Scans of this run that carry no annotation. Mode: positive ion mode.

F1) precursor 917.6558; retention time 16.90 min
dominant (> 60 %): m/z 639.2435
minor (5–25 %): m/z 579.2228 132.1016 621.2328 899.5236 917.6671 605.2393 545.2171
trace (≤ 5 %): m/z 566.2149 595.2559 563.2273 638.2321 580.2316 839.5029 133.1049

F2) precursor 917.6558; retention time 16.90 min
dominant (> 60 %): m/z 639.2818
major (25–60 %): m/z 899.6034
minor (5–25 %): m/z 900.6953 881.7214
trace (≤ 5 %): m/z 640.2630 859.6788 885.5562 889.6187 623.3115

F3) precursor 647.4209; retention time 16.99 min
dominant (> 60 %): m/z 591.3591 647.4212 535.2961
minor (5–25 %): m/z 479.2332

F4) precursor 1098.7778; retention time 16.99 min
dominant (> 60 %): m/z 661.5165 633.3523 615.3392
major (25–60 %): m/z 643.5067 1080.8514
minor (5–25 %): m/z 647.4924 933.6378 629.4313 651.4454 550.5244
trace (≤ 5 %): m/z 1081.8519 625.5818 1066.9684 662.7932 1062.8881 1070.8698 592.4890 915.8564 810.8580 679.3611 1040.8145 675.4120 1054.8934 751.7701 512.3528 597.3401 819.6331

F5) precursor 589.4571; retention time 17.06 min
dominant (> 60 %): m/z 571.5480
major (25–60 %): m/z 277.1478 570.5486 375.3095
minor (5–25 %): m/z 385.1515 531.4114 179.0588 553.5178 295.2348 265.2178 572.5615 533.5088 542.5410 251.2320 515.5153
trace (≤ 5 %): m/z 325.1971 554.6448 313.3063 379.2488 135.0910 247.1780 552.5964 393.2835 529.4273 321.2334 521.4435 279.2187 543.6098 560.7073 545.5573 121.1597 177.0580 323.1617 237.2418 561.4849 535.4976

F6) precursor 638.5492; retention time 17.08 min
dominant (> 60 %): m/z 132.0229 620.5897
minor (5–25 %): m/z 621.6090 606.5430 602.6122 619.7550 582.5250
trace (≤ 5 %): m/z 146.0635 381.2888 603.6782 570.4114 580.5540 536.3754

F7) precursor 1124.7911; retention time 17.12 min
dominant (> 60 %): m/z 661.4453
major (25–60 %): m/z 643.4708 1106.8699
minor (5–25 %): m/z 675.4937 625.4352 592.4648
trace (≤ 5 %): m/z 657.5372 959.7955 662.1480 941.8389

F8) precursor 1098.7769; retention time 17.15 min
dominant (> 60 %): m/z 661.4391
major (25–60 %): m/z 643.3946
minor (5–25 %): m/z 1080.9323 625.4476
trace (≤ 5 %): m/z 592.4398 933.7609 633.5394

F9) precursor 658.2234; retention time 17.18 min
dominant (> 60 %): m/z 237.0787
major (25–60 %): m/z 239.0755 238.0792
minor (5–25 %): m/z 163.0601 311.0977
trace (≤ 5 %): m/z 313.0940

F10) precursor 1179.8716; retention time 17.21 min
dominant (> 60 %): m/z 1161.8622
minor (5–25 %): m/z 1103.8938 1144.1477 1034.9048 1147.9523 1163.0107 1151.1321 963.8470 1077.7903 737.4710 901.7250 1165.7325 939.6865 751.6009
trace (≤ 5 %): m/z 882.8719 1088.0543 1021.7945 932.5259 743.4999 1025.9441 871.6822 1111.6903 803.6221 908.9805

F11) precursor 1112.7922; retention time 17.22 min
dominant (> 60 %): m/z 661.4445
major (25–60 %): m/z 643.4388 1094.8079 675.4337
minor (5–25 %): m/z 657.4707 766.7205 592.3933 947.8275
trace (≤ 5 %): m/z 898.9223 625.4813 1080.8164 929.7216 1068.7972 679.3992 834.8075 999.8037

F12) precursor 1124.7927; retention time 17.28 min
dominant (> 60 %): m/z 661.4335
major (25–60 %): m/z 643.4010 647.3948 1106.9211
minor (5–25 %): m/z 629.3976 625.4825 959.7859
trace (≤ 5 %): m/z 941.7658 592.4819 578.3868 611.4008 1088.9072 496.3707 662.6516 675.4835

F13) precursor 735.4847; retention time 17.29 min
dominant (> 60 %): m/z 717.6272
major (25–60 %): m/z 716.6487 633.5384
minor (5–25 %): m/z 622.5874 635.5478 693.7724 699.6075 636.5355 718.5677 677.5472
trace (≤ 5 %): m/z 604.5591 648.6290 621.6786 634.5003 707.6373 649.6210 411.4847 245.1925 675.5918 617.5682 573.6600 615.5931 651.7080 563.7433 423.4288 689.6808 703.5529 619.5820 679.4675 698.7019 690.7061 676.8097 594.5032 667.5823 609.5770 358.3109

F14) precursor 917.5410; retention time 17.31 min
dominant (> 60 %): m/z 639.3096 899.5917
minor (5–25 %): m/z 889.6271 551.2865
trace (≤ 5 %): m/z 900.4081 638.4520 621.3203 640.1187

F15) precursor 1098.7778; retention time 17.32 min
dominant (> 60 %): m/z 647.4368
major (25–60 %): m/z 629.4290 1080.8837
minor (5–25 %): m/z 661.4493 643.5643 578.4907 611.3694 633.4523
trace (≤ 5 %): m/z 1062.8490 933.9464 615.4065 915.8900 665.5054 625.4406

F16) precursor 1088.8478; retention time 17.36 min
dominant (> 60 %): m/z 1070.9021
major (25–60 %): m/z 1052.9042

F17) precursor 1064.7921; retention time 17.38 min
dominant (> 60 %): m/z 627.4177
major (25–60 %): m/z 609.3970 1046.8208
minor (5–25 %): m/z 933.6642
trace (≤ 5 %): m/z 558.3852 591.3608 645.4798 915.6497 1047.8284 628.4742 1028.7838

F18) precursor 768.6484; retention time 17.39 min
dominant (> 60 %): m/z 750.6160
major (25–60 %): m/z 183.9848
minor (5–25 %): m/z 751.4687 732.8273 710.5812 733.7255 736.7814
trace (≤ 5 %): m/z 606.5632 722.8938 655.5791 708.5605 687.6262 627.6085 705.7432 697.8057 528.4161 692.6811 740.5532 620.5688 530.4745 732.0953 516.4024

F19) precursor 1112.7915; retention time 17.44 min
dominant (> 60 %): m/z 661.4043
major (25–60 %): m/z 1094.8129
minor (5–25 %): m/z 643.3529 766.7216 999.8425 647.3975 675.4014 629.4777
trace (≤ 5 %): m/z 1068.8116 947.9388 625.4317 929.7912 898.7342 862.8571 1076.7911 980.8581 1095.8502

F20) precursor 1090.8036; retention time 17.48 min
dominant (> 60 %): m/z 627.4482 1072.8811
major (25–60 %): m/z 609.4423
minor (5–25 %): m/z 1054.9702 959.7827
trace (≤ 5 %): m/z 591.4352 558.5180 645.6622 941.8070 478.2881 1073.7671

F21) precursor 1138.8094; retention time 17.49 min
dominant (> 60 %): m/z 661.3948
minor (5–25 %): m/z 643.4026 1120.8003
trace (≤ 5 %): m/z 675.5475 1102.9036 625.4243 973.8845 657.4131

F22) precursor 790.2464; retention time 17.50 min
dominant (> 60 %): m/z 132.1016 184.0731
minor (5–25 %): m/z 300.8033 494.8419 596.9025 186.8838 634.1735 333.0268 507.5234 551.7289 232.0841 183.9311 603.8391 344.2486 318.1063 625.3479

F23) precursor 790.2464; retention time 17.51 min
dominant (> 60 %): m/z 772.6266 503.0566
major (25–60 %): m/z 741.1711 771.7156 429.0861
minor (5–25 %): m/z 755.3213 355.0603 445.1803 371.0398 754.4853 280.9626 740.3434 519.1359 773.5681 633.4212 762.5739
trace (≤ 5 %): m/z 746.6780 184.0433 341.2258 732.6993 758.4420 730.6929 722.5024 532.5297 774.1777 512.3636 744.7150 688.4705 266.8973 713.8403 654.6767 642.4902 522.2911 634.2589

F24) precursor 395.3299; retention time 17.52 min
dominant (> 60 %): m/z 377.3301 269.1107
major (25–60 %): m/z 311.2003
minor (5–25 %): m/z 271.2207 255.2193 297.2037 173.1277 325.3118 241.1145 337.2827 227.1262 159.0443 147.0762 247.2270 187.1108 145.0466 283.2273 339.3320 299.2358 359.3221 133.0556 215.0441 177.1113 213.1628 201.0706 313.3542 199.0764 161.1111 229.1291 285.2332 293.2408 175.0985 367.3832 189.1208 243.1004 251.2221

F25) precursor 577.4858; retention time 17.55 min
dominant (> 60 %): m/z 367.2271
major (25–60 %): m/z 559.5641 558.6101
minor (5–25 %): m/z 211.1753 265.2591 156.9433
trace (≤ 5 %): m/z 327.2480 541.5126 560.4623 313.2727 251.2189 247.2476 531.5565 311.1213 503.6112 321.3879 139.0140 509.3004 155.2037

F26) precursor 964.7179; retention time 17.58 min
dominant (> 60 %): m/z 567.5107 566.5302
major (25–60 %): m/z 565.5188 946.7761
minor (5–25 %): m/z 947.6491 756.8445 549.5041 757.6414 548.5266 381.2169 686.3452
trace (≤ 5 %): m/z 945.9546 547.4846 755.8682 531.4788 530.5244 932.6514 928.7029 382.1047 529.4829 685.4222 929.6899 383.1732

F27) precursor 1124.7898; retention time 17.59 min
dominant (> 60 %): m/z 661.4292
major (25–60 %): m/z 643.3984
minor (5–25 %): m/z 1106.8218 625.3963 592.3683
trace (≤ 5 %): m/z 647.4878 629.2973 679.4357 662.1336 941.8204 959.8442 644.0294

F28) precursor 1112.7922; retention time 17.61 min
dominant (> 60 %): m/z 661.3965
major (25–60 %): m/z 643.3899 1094.8867
minor (5–25 %): m/z 675.3464 625.5110
trace (≤ 5 %): m/z 947.7309 592.4717 647.4368 657.4664 929.8617 766.9196 629.4964 662.3035

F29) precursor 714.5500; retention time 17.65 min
dominant (> 60 %): m/z 184.0730
minor (5–25 %): m/z 104.1066 696.6378 678.6131 555.4958 573.4998
trace (≤ 5 %): m/z 168.0778 696.3998 282.2767 452.3117 660.6017 313.3267 490.3323 109.1012 95.0849 642.5650 312.3303 135.1164 121.1011 166.0635 389.2132 264.2675 257.1634

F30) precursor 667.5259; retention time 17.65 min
dominant (> 60 %): m/z 649.6796
major (25–60 %): m/z 513.5702 269.2348 593.5538 495.5328 648.7727
minor (5–25 %): m/z 379.3741 285.2478 303.2697 439.2883 397.3630 211.0572 457.3716 267.2673 631.6769 155.0332 520.3772 639.6599 650.6414 410.4977
trace (≤ 5 %): m/z 365.2515 632.5618 401.3574 337.2696 630.9090 543.2668 402.3518 403.4076 512.6816 592.5613 323.3316 287.2363 299.3117 351.4366 385.3665 421.4028

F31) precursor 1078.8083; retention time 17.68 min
dominant (> 60 %): m/z 627.4179
major (25–60 %): m/z 1060.8500
minor (5–25 %): m/z 609.4060 1034.7119 1061.7889 628.3713
trace (≤ 5 %): m/z 591.3875 966.0723 623.3414 947.8967 1042.9203 940.6133 929.8660 942.8262 1035.8722 1043.9688 860.8073

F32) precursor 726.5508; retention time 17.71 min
dominant (> 60 %): m/z 708.6630
major (25–60 %): m/z 585.5753 707.7449
minor (5–25 %): m/z 690.7159 546.5029 709.5644 683.5981
trace (≤ 5 %): m/z 584.8528 567.6131 489.4752 668.7473 471.4788 564.5539 472.4225 691.5859 689.7189 672.7214 694.4076 453.4602

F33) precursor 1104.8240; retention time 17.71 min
dominant (> 60 %): m/z 627.4626
major (25–60 %): m/z 1086.8251 1046.9838
minor (5–25 %): m/z 609.5129 1068.8461
trace (≤ 5 %): m/z 1087.6357 973.8848 641.5011 591.4995 1076.8285 608.8109 623.5494 1061.0099 655.5585 992.8190 703.2681 1072.9604 1058.9916

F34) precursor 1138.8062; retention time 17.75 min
dominant (> 60 %): m/z 1138.8036
minor (5–25 %): m/z 547.4448 632.5323 625.3628 614.5119 643.3793 187.1425 823.1054 512.2857
trace (≤ 5 %): m/z 331.1764 860.6871 529.4401 238.0144 600.3170 1081.9326 279.1687 349.3017 248.1948 232.7785 230.9799 132.1607 538.9458 390.7741 374.3389 431.4572 935.7258

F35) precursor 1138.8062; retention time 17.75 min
dominant (> 60 %): m/z 661.3980
major (25–60 %): m/z 643.4205 675.4345 1120.8680
minor (5–25 %): m/z 657.4544 625.4687
trace (≤ 5 %): m/z 592.4852 1081.0004 973.8347 679.4918 628.4597 639.3729

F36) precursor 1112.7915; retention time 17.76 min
dominant (> 60 %): m/z 1112.7837
minor (5–25 %): m/z 606.5206 643.3735 314.2097 682.5427 588.5178 1074.0316 949.1335 728.6185 941.4795 343.0117 274.1301 138.0944 183.7854 110.0513

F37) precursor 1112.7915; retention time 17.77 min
dominant (> 60 %): m/z 661.4119
major (25–60 %): m/z 643.4336 1094.8417
minor (5–25 %): m/z 675.4265 647.4203 629.4803 657.4974 625.4448
trace (≤ 5 %): m/z 947.8180 592.4303 662.1259 679.5626

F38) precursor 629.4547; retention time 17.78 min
dominant (> 60 %): m/z 195.0872 611.5370
minor (5–25 %): m/z 434.3697 610.7885 593.5546 573.4571 149.0730 612.3776 601.4931
trace (≤ 5 %): m/z 387.2678 592.8019 151.1018 167.2005 543.4061 139.0110 569.5527 566.6758 531.6000 597.6437 583.5111 530.4726

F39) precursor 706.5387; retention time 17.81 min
dominant (> 60 %): m/z 184.0458 689.6017
major (25–60 %): m/z 688.8848
minor (5–25 %): m/z 565.5040 687.6459 429.3516
trace (≤ 5 %): m/z 670.7134 631.6694 551.6011 632.6536

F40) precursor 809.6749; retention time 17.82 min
dominant (> 60 %): m/z 184.0730
major (25–60 %): m/z 185.0768
minor (5–25 %): m/z 186.0774 791.6224
trace (≤ 5 %): m/z 255.2325 525.3209 165.0888 648.7609 631.9124 592.1329 415.3695 121.8607 462.5016 704.6033 381.4236 141.8736 689.4575

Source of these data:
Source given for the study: soil microbial community
MS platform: LTQ Orbitrap Velos Pro
Study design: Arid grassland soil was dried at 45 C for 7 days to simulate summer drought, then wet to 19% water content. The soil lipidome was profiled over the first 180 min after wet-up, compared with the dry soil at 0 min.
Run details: method: LC-MS/MS positive mode, reversed-phase lipidomics; time: 10 min after wet-up; treatment: rewetting with water to 19% gravimetric water; material: arid grassland soil
Dataset: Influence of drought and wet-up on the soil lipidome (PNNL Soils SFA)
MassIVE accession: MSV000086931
